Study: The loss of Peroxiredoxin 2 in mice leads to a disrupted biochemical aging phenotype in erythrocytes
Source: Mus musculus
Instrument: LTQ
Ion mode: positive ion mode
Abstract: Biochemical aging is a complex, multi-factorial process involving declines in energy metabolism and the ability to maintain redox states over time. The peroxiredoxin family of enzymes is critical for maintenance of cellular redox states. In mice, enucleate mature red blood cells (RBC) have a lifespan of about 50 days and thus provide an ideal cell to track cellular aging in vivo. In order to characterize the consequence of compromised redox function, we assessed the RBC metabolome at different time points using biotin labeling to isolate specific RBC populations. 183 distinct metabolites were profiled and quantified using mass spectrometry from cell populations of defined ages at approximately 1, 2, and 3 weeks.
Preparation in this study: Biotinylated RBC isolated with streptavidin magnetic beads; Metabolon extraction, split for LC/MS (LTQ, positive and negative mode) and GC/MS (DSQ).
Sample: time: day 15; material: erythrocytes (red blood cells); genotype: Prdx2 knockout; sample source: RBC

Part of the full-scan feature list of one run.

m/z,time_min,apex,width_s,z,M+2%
296.9,0.65,2.6e4,1,-,-
626.6,0.65,2.4e4,1,-,-
625.5,0.65,2.0e4,2,-,-
237.1,0.65,1.8e4,1,-,-
780.5,0.65,1.8e4,3,-,-
686.6,0.65,1.7e4,1,-,-
317.9,0.65,1.6e4,1,-,-
452.5,0.65,1.6e4,2,-,-
516.6,0.65,1.6e4,3,-,-
538.5,0.65,1.6e4,2,-,-
720.5,0.65,1.5e4,2,-,-
319.3,0.65,1.5e4,1,-,-
178.1,0.65,1.3e4,3,-,-
301.0,0.65,1.3e4,3,-,-
380.8,0.65,1.2e4,4,-,-
523.7,0.65,1.2e4,3,-,-
448.8,0.65,1.2e4,2,-,-
754.5,0.65,1.2e4,3,-,-
541.6,0.65,1.1e4,2,-,-
488.7,0.65,1.1e4,3,-,-
670.9,0.65,1.1e4,2,-,-
492.0,0.65,1.0e4,1,-,-
350.9,0.65,9.8e3,2,-,-
143.1,0.66,6.4e4,1,-,-
164.1,0.66,6.0e4,1,-,-
256.8,0.66,5.1e4,1,-,-
198.2,0.66,4.7e4,2,-,-
128.1,0.66,4.6e4,2,-,-
156.2,0.66,3.7e4,1,-,-
399.1,0.66,3.5e4,1,-,-
144.1,0.66,3.3e4,1,-,-
254.0,0.66,3.1e4,1,-,-
369.1,0.66,2.7e4,1,-,-
232.9,0.66,2.7e4,2,-,-
113.1,0.66,2.7e4,2,-,-
238.1,0.66,2.2e4,1,-,-
288.9,0.66,2.0e4,2,-,-
305.0,0.66,1.9e4,2,-,-
235.0,0.66,1.9e4,2,-,-
231.1,0.66,1.7e4,2,-,-
299.9,0.66,1.7e4,1,-,-
249.0,0.66,1.5e4,2,-,-
180.1,0.66,1.4e4,3,-,-
445.1,0.66,1.4e4,2,-,-
440.9,0.66,1.3e4,6,-,-
522.6,0.66,1.2e4,3,-,-
234.0,0.66,1.1e4,4,-,-
112.3,0.66,1.0e4,3,-,-
263.0,0.66,9.6e3,3,-,-
126.1,0.66,4.6e4,1,-,-
217.1,0.66,4.1e4,19,-,-
115.1,0.66,2.8e4,2,-,-
346.0,0.66,2.2e4,2,-,-
330.1,0.66,1.5e4,1,-,-
391.9,0.66,1.3e4,4,-,-
299.1,0.66,1.2e4,1,-,-
212.2,0.66,1.1e4,7,-,-
385.1,0.66,1.0e4,3,-,-
225.2,0.67,5.8e4,3,-,-
228.1,0.67,5.5e4,2,-,-
412.8,0.67,4.2e4,1,1,28
309.1,0.67,3.2e4,2,-,-
307.9,0.67,3.1e4,2,-,-
313.1,0.67,2.3e4,2,-,-
224.1,0.67,2.2e4,3,-,-
302.8,0.67,2.1e4,3,-,-
371.0,0.67,1.9e4,6,-,-
307.0,0.67,1.9e4,3,-,-
101.1,0.67,1.8e4,14,-,-
401.6,0.67,1.0e4,1,-,-
268.1,0.68,7.2e4,3,-,-
206.1,0.68,6.4e4,4,-,-
120.1,0.68,3.8e4,3,-,-
130.3,0.68,2.8e4,9,-,-
251.1,0.68,2.3e4,3,-,-
276.3,0.68,1.5e4,4,-,-
570.7,0.68,1.3e4,2,-,-
162.2,0.68,4.6e4,2,-,-
283.2,0.68,1.3e4,9,-,-
471.7,0.69,6.1e4,2,-,-
355.3,0.69,4.4e4,3,-,-
193.1,0.69,3.5e4,3,-,-
372.5,0.69,1.9e4,3,-,-
470.8,0.69,1.7e4,4,-,-
354.3,0.69,1.1e4,4,-,-
248.1,0.70,5.6e4,3,-,-
219.1,0.70,4.6e4,5,-,-
373.2,0.70,2.9e4,7,-,-
390.9,0.70,2.4e4,5,-,-
200.3,0.70,2.3e4,4,-,-
121.2,0.70,6.2e4,3,-,-
247.0,0.70,9.7e3,3,-,-
345.9,0.71,3.1e4,2,-,-
299.9,0.71,1.3e4,2,-,-
200.0,0.71,1.2e4,3,-,-
298.5,0.71,1.1e4,2,-,-
159.1,0.72,5.0e4,3,-,-
345.1,0.72,1.1e4,3,-,-
257.1,0.72,1.1e4,2,-,-
246.1,0.72,1.0e4,2,-,-
